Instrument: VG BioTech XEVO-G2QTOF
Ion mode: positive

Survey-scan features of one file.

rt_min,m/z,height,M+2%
5.70,173.154,2.8e2,-
5.70,526.265,2.3e2,-
5.70,435.239,1.5e2,-
5.70,183.136,1.5e2,-
5.70,339.112,1.3e2,-
5.71,536.239,3.2e2,-
5.71,407.296,2.9e2,-
5.71,609.162,1.9e2,-
5.73,425.307,3.8e2,-
5.73,169.977,2.2e2,-
5.73,537.247,1.9e2,-
5.74,549.200,1.7e2,-
5.78,171.102,5.2e2,-
5.78,293.284,1.8e2,-
5.80,107.083,3.0e2,-
5.80,537.117,1.8e2,-
5.80,737.310,1.6e2,-
5.80,586.250,1.6e2,-
5.85,965.361,3.5e2,-
5.85,109.066,2.5e2,-
5.85,956.543,2.3e2,-
5.85,567.160,2.1e2,-
5.85,1188.462,2.1e2,-
5.85,606.182,1.5e2,-
5.85,568.175,1.5e2,-
5.87,955.515,4.0e2,-
5.87,532.331,3.7e2,-
5.87,107.088,3.4e2,-
5.87,612.281,2.6e2,-
5.87,382.148,2.5e2,-
5.87,603.259,2.1e2,-
5.87,95.086,2.0e2,-
5.87,991.545,1.7e2,-
5.90,630.297,4.6e2,-
5.90,624.205,3.2e2,-
5.93,471.273,5.3e2,-
5.97,415.234,2.4e2,-
5.99,184.981,2.5e2,-
5.99,128.949,1.9e2,-
5.99,441.288,1.7e2,-
